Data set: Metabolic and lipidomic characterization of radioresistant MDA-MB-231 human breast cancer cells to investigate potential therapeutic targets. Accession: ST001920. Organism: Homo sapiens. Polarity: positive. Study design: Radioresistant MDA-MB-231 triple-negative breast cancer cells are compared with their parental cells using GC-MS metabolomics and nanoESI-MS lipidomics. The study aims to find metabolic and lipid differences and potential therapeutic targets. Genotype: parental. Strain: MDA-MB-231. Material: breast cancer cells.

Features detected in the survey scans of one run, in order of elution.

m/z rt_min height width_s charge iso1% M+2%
774.7 0.79 2.2e4 2 - - -
808.4 0.79 2.2e4 8 - - -
834.6 0.79 2.1e4 2 - - -
797.6 0.79 1.9e4 4 - - -
822.7 0.79 1.8e4 4 - - -
623.6 0.79 1.7e4 4 - - -
794.7 0.79 1.6e4 3 - - -
808.9 0.79 1.5e4 2 - - -
1037.1 0.79 1.5e4 4 - - -
750.5 0.79 1.5e4 3 - - -
532.2 0.79 2.8e4 6 - - -
585.2 0.79 2.7e4 7 - - -
796.9 0.79 1.8e4 5 - - -
985.1 0.79 1.8e4 6 - - -
623.2 0.79 1.7e4 9 - - -
584.0 0.79 1.5e4 1 - - -
733.8 0.79 2.3e4 1 - - -
607.1 0.79 2.2e4 12 - - -
595.9 0.79 2.2e4 4 - - -
810.9 0.79 1.9e4 1 - - -
808.7 0.79 1.9e4 7 - - -
896.8 0.79 1.8e4 3 - - -
775.2 0.79 1.8e4 6 - - -
480.8 0.79 1.8e4 5 - - -
617.0 0.79 1.7e4 18 - - -
1034.9 0.79 1.6e4 4 - - -
687.9 0.79 1.5e4 3 - - -
578.7 0.79 3.0e4 5 - - -
734.8 0.79 2.5e4 2 - - -
814.7 0.79 2.4e4 7 - - -
704.6 0.79 2.2e4 5 1 51 -
1015.2 0.79 1.9e4 3 1 49 -
748.5 0.79 1.8e4 4 - - -
1033.4 0.79 1.7e4 2 - - -
599.1 0.79 1.5e4 4 - - -
1008.6 0.79 1.5e4 7 - - -
680.0 0.79 1.5e4 5 - - -
815.7 0.80 2.5e4 4 - - -
812.3 0.80 1.8e4 1 - - -
776.4 0.80 1.7e4 6 - - -
1054.6 0.80 1.5e4 2 - - -
593.3 0.80 2.5e4 7 - - -
799.8 0.80 2.3e4 3 - - -
563.4 0.80 2.0e4 5 - - -
823.4 0.80 1.9e4 5 - - -
772.7 0.80 1.9e4 7 - - -
1168.9 0.80 1.7e4 6 1 85 -
806.0 0.80 1.7e4 7 - - -
690.6 0.80 1.6e4 1 - - -
626.8 0.80 2.5e4 5 - - -
611.9 0.80 2.2e4 11 - - -
774.7 0.80 2.1e4 13 - - -
815.7 0.80 1.6e4 6 - - -
840.7 0.80 1.6e4 7 1 76 -
612.2 0.80 2.2e4 8 - - -
985.4 0.80 2.2e4 6 - - -
832.9 0.80 2.2e4 5 - - -
944.4 0.80 1.7e4 1 - - -
606.6 0.80 1.6e4 9 - - -
676.4 0.80 1.5e4 2 - - -
1025.6 0.80 1.5e4 1 - - -
598.3 0.80 1.4e4 12 - - -
718.5 0.80 2.4e4 2 - - -
805.3 0.80 2.1e4 2 - - -
721.6 0.80 2.1e4 3 - - -
1038.2 0.80 1.6e4 4 1 79 -
607.3 0.80 1.6e4 5 - - -
784.1 0.80 1.6e4 2 - - -
671.3 0.80 1.5e4 2 - - -
508.7 0.81 2.1e4 2 - - -
747.7 0.81 2.1e4 3 - - -
591.2 0.81 2.1e4 2 - - -
833.8 0.81 2.0e4 4 - - -
811.6 0.81 1.9e4 5 - - -
585.0 0.81 1.8e4 5 - - -
562.8 0.81 1.7e4 3 - - -
607.7 0.81 1.6e4 3 - - -
1042.5 0.81 1.6e4 11 1 86 -
522.7 0.81 1.5e4 4 - - -
746.5 0.81 2.7e4 6 - - -
684.1 0.81 2.0e4 3 - - -
1168.4 0.81 1.8e4 2 - - -
816.0 0.81 1.8e4 1 - - -
824.9 0.81 1.8e4 3 - - -
786.0 0.81 2.6e4 1 - - -
625.8 0.81 1.7e4 2 - - -
608.6 0.82 2.5e4 1 - - -
610.7 0.82 3.0e4 2 - - -
823.2 0.82 1.5e4 1 - - -
576.9 0.82 2.0e4 2 - - -
1010.3 0.82 2.7e4 2 - - -
616.8 0.82 1.7e4 3 - - -
721.1 0.83 1.8e4 6 - - -
629.0 0.83 1.6e4 5 - - -
612.8 0.83 2.1e4 18 - - -
592.0 0.84 1.6e4 4 - - -
576.6 0.84 2.1e4 5 - - -
703.5 0.84 1.9e4 5 - - -
615.2 0.85 1.6e4 1 - - -
799.4 0.85 1.6e4 2 - - -
1042.3 0.85 1.6e4 1 - - -
734.7 0.86 2.5e4 1 1 73 -
734.2 0.86 1.7e4 1 - - -
744.5 0.86 1.7e4 10 - - -
770.4 0.86 1.7e4 6 - - -
793.3 0.86 1.6e4 3 1 81 -
594.2 0.86 2.4e4 6 - - -
508.6 0.86 2.4e4 5 - - -
829.3 0.86 1.7e4 5 - - -
1034.6 0.86 1.6e4 3 - - -
933.5 0.86 1.5e4 1 - - -
668.2 0.86 1.5e4 2 - - -
1055.2 0.86 1.5e4 2 - - -
615.0 0.86 2.5e4 7 - - -
625.0 0.86 2.0e4 6 - - -
894.8 0.86 1.7e4 4 - - -
812.5 0.86 1.7e4 4 - - -
575.9 0.86 1.6e4 4 - - -
792.4 0.86 2.0e4 2 1 65 -
640.3 0.86 1.7e4 13 - - -
611.0 0.86 3.1e4 3 - - -
782.5 0.86 2.6e4 7 - - -
798.6 0.86 2.2e4 3 - - -
640.4 0.86 1.8e4 2 - - -
750.5 0.86 1.6e4 3 1 49 -
775.8 0.86 1.6e4 9 - - -
1037.4 0.86 1.5e4 3 - - -
639.0 0.86 1.5e4 11 - - -
480.6 0.86 1.5e4 8 - - -
843.6 0.86 1.4e4 2 1 64 -
985.4 0.87 2.6e4 3 1 86 -
777.3 0.87 2.0e4 5 - - -
607.3 0.87 1.9e4 2 - - -
783.0 0.87 1.9e4 1 - - -
770.7 0.87 1.9e4 2 - - -
747.4 0.87 1.8e4 6 - - -
776.2 0.87 1.8e4 9 - - -
590.9 0.87 1.8e4 10 - - -
639.0 0.87 1.8e4 2 - - -
707.6 0.87 1.7e4 5 - - -
1072.0 0.87 1.6e4 5 - - -
814.1 0.87 1.5e4 4 - - -
1043.3 0.87 1.5e4 9 - - -
563.5 0.87 1.8e4 3 - - -
792.4 0.87 1.6e4 12 - - -
784.4 0.87 3.1e4 3 - - -
609.3 0.87 2.3e4 2 - - -
768.3 0.87 2.1e4 2 - - -
822.6 0.87 2.0e4 6 - - -
748.2 0.87 1.9e4 5 - - -
1037.7 0.87 1.7e4 2 - - -
762.6 0.87 2.8e4 3 - - -
592.6 0.87 2.8e4 12 - - -
734.3 0.87 2.2e4 1 - - -
721.4 0.87 2.0e4 4 - - -
808.4 0.87 2.0e4 4 - - -
704.5 0.87 1.9e4 9 - - -
641.9 0.87 1.8e4 5 - - -
834.8 0.87 1.7e4 6 - - -
623.3 0.87 1.6e4 5 - - -
1068.8 0.87 1.5e4 1 1 87 -
628.9 0.87 1.5e4 2 - - -
782.6 0.87 2.9e4 4 - - -
815.0 0.87 2.2e4 3 - - -
825.3 0.87 2.0e4 1 - - -
985.3 0.87 1.9e4 4 1 70 -
832.2 0.87 1.9e4 1 - - -
823.1 0.87 1.7e4 2 - - -
830.8 0.87 1.6e4 8 - - -
622.2 0.87 1.6e4 5 - - -
817.2 0.88 2.3e4 4 - - -
783.3 0.88 2.1e4 9 - - -
613.2 0.88 1.9e4 2 - - -
721.4 0.88 1.8e4 3 - - -
794.5 0.88 1.8e4 11 - - -
897.0 0.88 1.5e4 3 - - -
785.3 0.88 2.8e4 9 - - -
563.1 0.88 2.6e4 10 - - -
1014.2 0.88 2.3e4 11 - - -
1057.6 0.88 1.9e4 2 - - -
684.1 0.88 1.8e4 3 - - -
680.0 0.88 1.8e4 2 - - -
707.9 0.88 1.5e4 2 - - -
806.8 0.88 1.5e4 2 - - -
799.7 0.88 2.4e4 6 - - -
611.5 0.88 2.4e4 4 - - -
720.0 0.88 2.1e4 2 - - -
735.5 0.88 1.8e4 5 - - -
774.2 0.88 1.6e4 5 - - -
810.9 0.88 1.6e4 1 - - -
593.1 0.88 3.1e4 6 - - -
706.5 0.88 2.6e4 9 1 58 -
895.0 0.88 2.3e4 4 - - -
1036.5 0.88 2.1e4 2 - - -
625.2 0.88 2.0e4 5 - - -
1037.0 0.88 1.9e4 3 - - -
641.3 0.88 1.8e4 12 - - -
584.8 0.88 1.7e4 3 - - -
535.1 0.88 1.6e4 2 - - -
794.7 0.88 2.4e4 3 - - -
